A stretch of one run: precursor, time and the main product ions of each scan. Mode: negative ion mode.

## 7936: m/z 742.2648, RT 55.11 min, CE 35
MINOR: 254.1606; 624.3351; 698.4133; 723.6162 | MODERATE: 272.2245; 308.1418; 694.3380 | MAJOR: 566.2020; 706.2519; 724.3129

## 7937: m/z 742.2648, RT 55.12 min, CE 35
MODERATE: 272.2167; 308.1833; 309.2482; 545.2545 | MAJOR: 566.4618; 567.3906; 695.3978; 699.2733; 707.2962; 725.2000

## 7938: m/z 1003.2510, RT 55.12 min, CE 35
MAJOR: 502.5768; 797.4626; 841.3833; 855.5620; 913.2773; 921.6696; 958.8977; 980.5586; 984.3135; 985.6107

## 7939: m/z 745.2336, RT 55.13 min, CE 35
MINOR: 563.3273; 568.1867; 625.3715; 700.4007; 708.1993; 726.2182; 727.2723 | MODERATE: 475.2065 | MAJOR: 269.0956; 545.2689

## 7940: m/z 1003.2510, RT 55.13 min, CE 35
MAJOR: 717.6436; 720.2534; 880.6064; 917.3156; 936.5125; 940.5262; 941.7631; 959.2562; 981.7727; 986.2850

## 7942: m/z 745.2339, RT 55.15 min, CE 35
MINOR: 568.2089; 625.3570; 700.4608; 701.4078; 726.3205; 727.4099 | MODERATE: 475.2640; 563.3267 | MAJOR: 269.0728; 545.2426

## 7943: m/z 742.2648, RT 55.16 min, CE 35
MINOR: 254.1730 | MODERATE: 272.2242; 308.0766; 545.2520; 695.4484; 699.3235 | MAJOR: 566.2273; 567.2714; 707.3441; 725.2766

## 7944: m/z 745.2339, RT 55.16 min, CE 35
MINOR: 431.2051; 625.3411 | MODERATE: 270.1876; 475.3309; 476.3342; 563.3005; 564.2715 | MAJOR: 269.0654; 545.2513; 546.2460

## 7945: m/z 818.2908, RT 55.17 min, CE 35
MODERATE: 377.1572; 488.2315; 507.1949; 524.2155; 540.3157; 541.3336 | MAJOR: 506.1878; 542.2495; 799.2943; 800.2990

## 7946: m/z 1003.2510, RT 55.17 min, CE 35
MAJOR: 395.0519; 681.0109; 781.3186; 828.3168; 858.3226; 867.3080; 906.5930; 941.0228; 943.0121; 960.5632

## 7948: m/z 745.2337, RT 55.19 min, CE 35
MINOR: 431.1600; 568.3880; 625.2190; 700.4818; 727.3989 | MODERATE: 475.2764; 563.3549 | MAJOR: 269.0751; 545.2245

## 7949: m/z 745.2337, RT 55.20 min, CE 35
MINOR: 431.2411; 626.3277 | MODERATE: 475.2635; 476.3294; 563.3209; 564.3079 | MAJOR: 269.0806; 270.0859; 545.2254; 546.2322

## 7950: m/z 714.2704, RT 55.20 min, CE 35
MINOR: 306.1337; 441.1959; 562.2571; 652.4073 | MODERATE: 254.1047; 272.1808; 290.1255; 405.2729; 696.2844 | MAJOR: 308.1332

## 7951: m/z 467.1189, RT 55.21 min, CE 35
MINOR: 219.0038; 242.9862; 405.3082; 421.3338; 430.0999 | MAJOR: 423.2541

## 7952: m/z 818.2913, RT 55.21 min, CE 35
MINOR: 444.3321; 764.4359 | MODERATE: 377.1262; 488.1707; 524.2129; 782.5137 | MAJOR: 506.2417; 542.1359; 799.4942; 800.3176

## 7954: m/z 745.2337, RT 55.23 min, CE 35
MINOR: 563.2376; 626.3523; 728.0531 | MODERATE: 475.3358; 476.3241; 564.3049 | MAJOR: 269.0558; 270.1765; 545.2191; 546.2244

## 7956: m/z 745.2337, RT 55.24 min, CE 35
MODERATE: 271.1278; 475.2266; 476.2276; 477.3118; 564.2706 | MAJOR: 269.0925; 270.0732; 545.2362; 546.2337; 547.3152

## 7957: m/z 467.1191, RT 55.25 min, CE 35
MINOR: 219.2038; 371.4226; 379.3849; 420.4338; 421.5075; 449.1108 | MAJOR: 423.1767

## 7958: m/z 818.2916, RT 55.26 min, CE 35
MINOR: 507.1606; 540.2303; 636.4694; 782.4282 | MODERATE: 488.2565; 524.2784; 799.3015 | MAJOR: 506.1912; 542.1587; 800.3722

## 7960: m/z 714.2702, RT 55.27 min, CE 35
MINOR: 306.1590; 562.1990; 624.2305; 652.3389 | MODERATE: 254.1360; 272.1973; 290.0071; 405.2897; 696.3397 | MAJOR: 308.0920

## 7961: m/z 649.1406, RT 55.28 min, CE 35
MINOR: 412.4017; 549.2245; 560.6024; 587.5374; 588.3083; 603.3869; 607.8957; 631.4285 | MODERATE: 492.9045 | MAJOR: 605.3193

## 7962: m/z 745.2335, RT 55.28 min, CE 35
MINOR: 564.3423 | MODERATE: 271.1626; 475.3058; 476.2813; 477.3516 | MAJOR: 269.0927; 270.0850; 545.2457; 546.2299; 547.3261

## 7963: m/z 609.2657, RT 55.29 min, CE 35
MINOR: 572.3890 | MODERATE: 455.2819; 513.4028; 529.3572; 533.6475; 563.3395; 564.5560; 565.3033 | MAJOR: 531.2203; 591.0914

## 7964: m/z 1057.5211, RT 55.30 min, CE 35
MINOR: 595.3298; 787.5530; 1013.4958; 1039.4038 | MODERATE: 757.4772; 907.4462 | MAJOR: 523.4528; 701.5343; 745.4661

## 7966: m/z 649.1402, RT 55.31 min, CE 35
MINOR: 417.1865; 486.5591; 527.1844; 543.3989; 545.3360; 613.3305; 630.7537 | MODERATE: 529.5757; 631.4737 | MAJOR: 605.2808

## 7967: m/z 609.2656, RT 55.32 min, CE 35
MINOR: 513.5802; 521.2805; 547.2947; 548.7554 | MODERATE: 487.4114; 529.4743; 563.2921; 565.3199 | MAJOR: 531.2270; 591.2561

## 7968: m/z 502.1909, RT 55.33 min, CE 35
MINOR: 293.3286; 306.0247; 373.3143; 465.2848; 468.1906; 471.3580 | MODERATE: 466.2742; 484.3024 | MAJOR: 458.2742; 483.2717

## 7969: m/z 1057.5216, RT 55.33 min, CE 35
MINOR: 595.2751; 744.8912; 851.5411; 895.5076; 1039.1583 | MODERATE: 523.5829; 745.6165; 757.4312; 907.4099 | MAJOR: 701.5072

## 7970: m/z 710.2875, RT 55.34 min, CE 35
MODERATE: 254.1932; 290.0563; 666.3049; 687.9233; 691.7083 | MAJOR: 308.1488; 401.3391; 437.3372; 581.4069; 692.3288

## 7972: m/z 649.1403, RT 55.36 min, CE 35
MINOR: 528.6894; 551.0950; 585.1679; 602.5086; 603.5998; 630.9116; 631.5765 | MODERATE: 512.4853; 639.8740 | MAJOR: 605.2672

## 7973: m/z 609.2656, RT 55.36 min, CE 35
MINOR: 375.1633; 385.2590; 433.3098; 455.4178; 487.3416; 565.2717; 596.6393 | MODERATE: 529.2984 | MAJOR: 531.2152; 591.0683

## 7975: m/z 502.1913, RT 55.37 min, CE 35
MINOR: 339.3297; 406.1366; 455.6866; 456.4576; 459.1798; 465.0739; 467.2663 | MODERATE: 484.3150 | MAJOR: 458.2083; 483.3737

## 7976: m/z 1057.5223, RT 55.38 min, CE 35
MINOR: 551.4819; 595.4249; 637.6476; 1027.4268; 1039.4287 | MODERATE: 757.4951; 907.4109 | MAJOR: 523.5713; 701.5549; 745.5244

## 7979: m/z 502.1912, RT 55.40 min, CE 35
MINOR: 178.0393; 306.2277; 355.3455; 398.9927; 456.3618; 485.2966; 487.4178 | MODERATE: 484.3883 | MAJOR: 458.1968; 483.3887

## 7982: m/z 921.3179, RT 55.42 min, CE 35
MODERATE: 363.3194; 724.5122; 791.9401; 823.4446; 829.1009; 898.7499 | MAJOR: 726.6188; 798.3696; 877.4248; 903.3948

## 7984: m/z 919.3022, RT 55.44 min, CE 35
MAJOR: 542.4691; 722.4673; 723.6237; 738.9692; 812.3323; 838.3957; 857.3345; 875.0638; 901.2587; 904.5812

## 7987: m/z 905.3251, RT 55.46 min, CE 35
MODERATE: 308.0143; 547.4190; 600.3699; 614.3978; 775.7162; 861.3420; 875.6545 | MAJOR: 632.2795; 776.4780; 887.1956

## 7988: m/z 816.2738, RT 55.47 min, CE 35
MINOR: 377.2387; 470.1558; 687.3963; 762.1124 | MODERATE: 488.2020; 540.2365; 542.1839; 780.3265 | MAJOR: 506.2726; 798.1942

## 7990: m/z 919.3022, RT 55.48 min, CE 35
MODERATE: 587.2970; 875.3140 | MAJOR: 459.3829; 545.4041; 722.4999; 723.4498; 861.1083; 870.3916; 901.2514; 904.5786

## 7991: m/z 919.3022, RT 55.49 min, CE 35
MAJOR: 547.1149; 635.2861; 735.5472; 744.1405; 806.3053; 875.7796; 889.5705; 890.4207; 901.9093; 902.5800

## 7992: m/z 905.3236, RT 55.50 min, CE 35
MINOR: 359.3384 | MODERATE: 272.3115; 308.1269; 598.3431; 614.2206; 861.2416 | MAJOR: 600.2748; 632.3057; 776.3765; 887.3542

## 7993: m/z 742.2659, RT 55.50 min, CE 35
MODERATE: 642.2406; 694.0661; 698.3156; 710.4553; 723.6708 | MAJOR: 272.1678; 308.1511; 566.2866; 706.3854; 724.3959

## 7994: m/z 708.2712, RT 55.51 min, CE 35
MINOR: 290.2159; 435.1491; 579.2558; 663.5331 | MODERATE: 254.1232; 272.2304; 391.1735; 664.4536; 690.2396 | MAJOR: 308.1957

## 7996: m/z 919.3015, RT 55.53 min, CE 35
MAJOR: 484.0296; 560.9922; 711.3448; 721.4455; 744.9084; 765.5333; 843.3237; 874.6985; 900.2428; 901.2966

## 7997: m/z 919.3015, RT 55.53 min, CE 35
MAJOR: 560.7629; 727.6740; 740.3132; 745.9578; 751.9660; 861.1935; 875.1818; 898.0472; 901.8016; 902.5472

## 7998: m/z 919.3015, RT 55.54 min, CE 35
MAJOR: 367.1651; 419.3887; 431.1701; 632.2372; 833.2546; 844.3831; 876.4233; 890.4072; 891.3430; 903.4880

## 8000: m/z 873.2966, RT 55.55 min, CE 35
MODERATE: 305.9688; 353.2559; 395.2058; 437.3033; 600.3044; 744.2816; 829.1495 | MAJOR: 497.3177; 843.3448; 855.2800

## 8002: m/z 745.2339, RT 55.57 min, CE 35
MINOR: 431.3022; 625.3444; 701.4427; 727.3381 | MODERATE: 475.3464 | MAJOR: 269.1569; 545.2088; 563.2579

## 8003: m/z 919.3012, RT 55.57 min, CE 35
MODERATE: 482.9458; 665.4879; 724.3720; 876.8860; 901.3307 | MAJOR: 561.6209; 579.5558; 744.0130; 862.4582; 902.4104

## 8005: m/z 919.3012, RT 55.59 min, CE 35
MAJOR: 357.4202; 565.4258; 581.4330; 715.2481; 791.3191; 798.3999; 848.0159; 877.2669; 877.8892; 903.0020

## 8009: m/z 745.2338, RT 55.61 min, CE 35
MINOR: 702.3674; 728.3809 | MODERATE: 475.2257; 476.3332; 563.1820; 564.3306 | MAJOR: 269.0529; 270.0681; 545.2179; 546.2164

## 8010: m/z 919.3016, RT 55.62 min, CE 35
MAJOR: 397.4474; 537.3369; 547.1535; 715.4412; 741.0759; 825.1625; 841.1575; 877.3384; 902.1437; 903.3334

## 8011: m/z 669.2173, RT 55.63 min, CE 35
MINOR: 296.2267; 299.1055; 507.5367; 583.9171; 623.3347; 625.3084; 651.1282 | MODERATE: 343.2707; 357.2693 | MAJOR: 311.1689

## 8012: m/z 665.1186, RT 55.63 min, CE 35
MINOR: 417.2628; 461.2302; 620.0528; 621.7772; 647.3935 | MODERATE: 391.3461 | MAJOR: 579.2874; 621.1724

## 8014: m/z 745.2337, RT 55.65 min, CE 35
MINOR: 431.0433; 625.3303; 701.4387; 727.3359 | MODERATE: 475.3526; 563.2002 | MAJOR: 269.0726; 545.2170

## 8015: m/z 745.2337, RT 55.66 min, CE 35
MINOR: 475.3582; 626.2505; 728.4246 | MODERATE: 476.3014; 563.2611; 564.3358 | MAJOR: 269.0777; 270.1804; 545.2209; 546.2616

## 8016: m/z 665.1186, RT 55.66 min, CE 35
MINOR: 392.4048; 417.0721; 646.5744 | MODERATE: 391.2466 | MAJOR: 579.2397; 621.1636

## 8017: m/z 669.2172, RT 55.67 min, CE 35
MINOR: 296.1744; 487.5285; 501.2673; 507.3903; 583.2980; 625.1544; 651.2379 | MODERATE: 343.3024; 357.2679 | MAJOR: 311.1069

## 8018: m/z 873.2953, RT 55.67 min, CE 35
MODERATE: 353.0731; 393.1368; 437.2075; 744.3480; 829.2803 | MAJOR: 395.2328; 497.2849; 600.2222; 843.3578; 855.2972

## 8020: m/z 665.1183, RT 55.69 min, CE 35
MINOR: 392.3660; 417.1844; 646.1782; 647.3034 | MODERATE: 391.3021 | MAJOR: 579.2989; 621.1959

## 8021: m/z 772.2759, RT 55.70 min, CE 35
MINOR: 728.5179 | MODERATE: 431.2269; 680.2747; 696.2714; 704.5229; 710.2972; 736.3246 | MAJOR: 308.1217; 722.2741; 740.1865

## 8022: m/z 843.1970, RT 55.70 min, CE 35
MODERATE: 393.1451; 425.2603; 657.8947; 799.3383; 824.7282; 825.5173 | MAJOR: 323.1165; 341.2363; 485.3505; 797.1437

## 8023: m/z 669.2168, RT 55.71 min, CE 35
MINOR: 296.2719; 507.1857; 607.4567; 625.1647; 654.2867; 660.3327 | MODERATE: 343.2769; 357.2355; 651.2984 | MAJOR: 311.1339

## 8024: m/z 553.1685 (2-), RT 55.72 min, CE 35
MODERATE: 308.1711; 488.3633; 506.3082; 531.2612; 535.2835; 544.3747; 834.3423 | MAJOR: 415.2944; 423.5600; 424.2029

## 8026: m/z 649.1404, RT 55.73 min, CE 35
MINOR: 204.9107; 510.2362 | MODERATE: 254.1869; 479.5397; 480.2516; 481.3609; 603.3951; 631.3048 | MAJOR: 272.1662; 605.2921

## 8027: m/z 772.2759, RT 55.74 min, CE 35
MODERATE: 431.2256; 680.2002; 696.2540; 704.2817; 710.3278; 736.2499; 754.1757 | MAJOR: 308.1777; 722.2510; 740.1533

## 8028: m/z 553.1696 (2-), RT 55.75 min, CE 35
MODERATE: 308.1138; 406.1504; 522.1753; 531.1249; 535.4088; 540.2200; 544.3177; 798.0635; 800.2607 | MAJOR: 424.1248

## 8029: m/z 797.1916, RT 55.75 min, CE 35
MINOR: 269.0483; 283.0931; 778.2427 | MAJOR: 545.2821

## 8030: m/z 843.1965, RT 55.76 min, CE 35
MODERATE: 308.0601; 324.0054; 339.0016; 341.0964; 365.2566; 425.3765; 714.4639 | MAJOR: 323.1144; 485.2585; 825.5110

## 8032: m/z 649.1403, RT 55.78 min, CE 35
MINOR: 444.1248; 487.3483; 561.5813; 604.0239 | MODERATE: 272.1475; 376.3605; 481.2640; 630.4311; 631.1733 | MAJOR: 605.2968

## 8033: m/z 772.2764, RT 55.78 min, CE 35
MODERATE: 431.1938; 596.4324; 704.4093; 710.1609; 728.2580; 754.2174 | MAJOR: 308.2424; 680.3473; 722.2829; 740.2150

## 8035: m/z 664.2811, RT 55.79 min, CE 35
MINOR: 535.2200; 578.3278; 579.2500; 620.2409; 621.2693; 645.7094; 646.4033 | MAJOR: 391.2755

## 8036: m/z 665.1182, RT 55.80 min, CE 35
MINOR: 620.5939; 648.4205 | MODERATE: 393.3073; 579.2263; 647.2968 | MAJOR: 391.3470; 392.2893; 580.2927; 621.3309; 622.2430

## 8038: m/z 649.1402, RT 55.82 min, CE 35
MINOR: 545.4516; 568.8436 | MODERATE: 272.0729; 576.5565; 589.4818; 613.2752; 629.9248; 630.7289; 631.4039 | MAJOR: 605.2282

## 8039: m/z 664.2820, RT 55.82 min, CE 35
MINOR: 535.3570; 578.2800; 619.4895; 620.2454; 621.2096; 645.6411; 646.3034 | MAJOR: 391.3353

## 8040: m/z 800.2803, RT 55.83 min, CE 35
MODERATE: 377.0933; 452.1669; 470.1308; 488.3671; 738.4343; 764.1329 | MAJOR: 506.2212; 671.3065; 781.5618; 782.3624

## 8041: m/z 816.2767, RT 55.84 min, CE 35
MODERATE: 377.2626; 470.2321; 488.3973; 540.2199; 542.2780; 687.3972; 762.3851; 780.3638 | MAJOR: 506.2205; 798.3207

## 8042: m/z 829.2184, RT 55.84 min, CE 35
MINOR: 563.2288; 787.4822 | MODERATE: 506.3098; 722.6263; 780.4141; 794.3115; 811.4189; 812.2087 | MAJOR: 785.2123; 786.2241

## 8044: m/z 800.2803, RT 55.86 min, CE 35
MODERATE: 254.0928; 452.1682; 470.2579; 488.2174; 738.2361; 756.4415; 764.3211 | MAJOR: 506.3151; 671.3543; 782.2062

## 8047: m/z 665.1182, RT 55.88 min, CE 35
MINOR: 393.4205; 417.1743; 647.2253; 648.1610 | MODERATE: 391.3171 | MAJOR: 392.2806; 579.2478; 580.2388; 621.2324; 622.1965

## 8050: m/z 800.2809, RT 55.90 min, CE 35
MODERATE: 377.1624; 452.2374; 488.2763; 738.4166; 756.3968; 764.3488 | MAJOR: 506.2546; 671.3708; 781.5201; 782.3270

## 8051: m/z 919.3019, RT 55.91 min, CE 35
MODERATE: 883.2350 | MAJOR: 608.6144; 791.2562; 794.5261; 869.3353; 875.2202; 889.3725; 900.0667; 901.0875; 901.9090

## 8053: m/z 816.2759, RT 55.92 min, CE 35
MODERATE: 377.1959; 452.1546; 470.1656; 540.1710; 542.3453; 780.3208; 797.6254 | MAJOR: 488.2172; 506.1954; 798.3173

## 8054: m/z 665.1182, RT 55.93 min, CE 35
MINOR: 393.3410; 417.3338; 647.2081; 648.1344 | MODERATE: 391.3224 | MAJOR: 392.2737; 579.2538; 580.2829; 621.1833; 622.2283

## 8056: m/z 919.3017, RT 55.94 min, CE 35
MODERATE: 883.1870; 889.0056; 900.2382 | MAJOR: 370.1478; 741.2304; 790.5601; 843.5558; 875.4706; 900.8767; 901.4943

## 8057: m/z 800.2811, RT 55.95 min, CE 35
MODERATE: 377.2376; 488.2271; 542.3401; 672.4134; 756.3480; 764.2636 | MAJOR: 506.2437; 671.3280; 782.3356; 783.3016

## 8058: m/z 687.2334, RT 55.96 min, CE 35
MODERATE: 524.5366; 564.2188; 668.6620 | MAJOR: 254.1405; 272.1926; 414.2272; 520.3293; 558.3163; 643.3391; 669.3258

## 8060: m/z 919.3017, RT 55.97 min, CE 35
MODERATE: 362.1677; 833.6893; 844.4343; 883.3880 | MAJOR: 559.5496; 855.3602; 874.6332; 876.4597; 901.4139; 902.3484

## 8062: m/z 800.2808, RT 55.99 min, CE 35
MODERATE: 290.0202; 377.1662; 488.2578; 542.2925; 672.3210; 764.3583 | MAJOR: 506.2709; 671.3416; 782.2849; 783.3469

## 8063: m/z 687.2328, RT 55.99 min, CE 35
MODERATE: 642.9962 | MAJOR: 254.1328; 272.1297; 414.2910; 520.3549; 524.6097; 558.3314; 564.1380; 668.7142; 669.3934

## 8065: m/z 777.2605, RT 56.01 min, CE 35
MAJOR: 415.3234; 563.1868; 597.4577; 601.4649; 637.5585; 701.1434; 719.3855; 731.2614; 733.3792; 759.3722

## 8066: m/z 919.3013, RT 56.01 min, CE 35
MAJOR: 546.2064; 645.0260; 723.4269; 743.3062; 752.9454; 813.3342; 843.3734; 875.2134; 900.7154; 901.6819

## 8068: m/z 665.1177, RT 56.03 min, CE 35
MINOR: 417.1968; 578.6746; 646.2392; 647.2693 | MODERATE: 392.3791 | MAJOR: 391.3226; 579.3024; 621.2087

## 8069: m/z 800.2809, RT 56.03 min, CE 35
MODERATE: 377.1603; 470.1369; 488.1516; 542.3062; 672.4061; 764.3353 | MAJOR: 506.2155; 671.3239; 782.3208; 783.4189

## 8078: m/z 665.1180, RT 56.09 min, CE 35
MINOR: 417.1464; 646.2735; 647.1833 | MODERATE: 392.3887 | MAJOR: 391.3028; 579.1909; 621.1786

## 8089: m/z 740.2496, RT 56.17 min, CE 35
MINOR: 306.0250; 696.1082; 704.0961; 710.2883 | MODERATE: 272.2036; 308.1870; 564.0936; 660.3539 | MAJOR: 680.3206; 722.2480

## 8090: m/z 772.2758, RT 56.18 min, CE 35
MODERATE: 633.3001; 654.3557; 735.7482 | MAJOR: 308.1899; 596.2828; 634.3171; 722.4105; 736.4614; 740.1743; 754.2484

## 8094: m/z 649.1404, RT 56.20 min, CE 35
MINOR: 293.1839; 473.4695; 586.4499; 618.8859 | MODERATE: 417.2662; 546.3784; 547.4314; 602.5541; 631.3135 | MAJOR: 605.2516

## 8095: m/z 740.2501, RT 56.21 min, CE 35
MINOR: 566.3525; 636.1017; 692.3246 | MODERATE: 272.1293; 308.1832; 660.3012; 704.2959 | MAJOR: 564.3220; 680.3121; 722.3533

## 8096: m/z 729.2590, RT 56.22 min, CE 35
MAJOR: 261.2733; 269.1508; 399.1623; 563.4010; 607.2943; 684.2872; 685.3651; 698.6731; 699.4890; 711.3809

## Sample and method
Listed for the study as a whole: Petroselinum crispum, blank sample
Mass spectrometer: LTQ-FT (Thermo Fisher Scientific)
Sample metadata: organism: Petroselinum crispum; tissue: root; cultivar: Paramount; treatment: cultivation shelf grown, 34S labeled
Study: LC-MS analysis of parsley
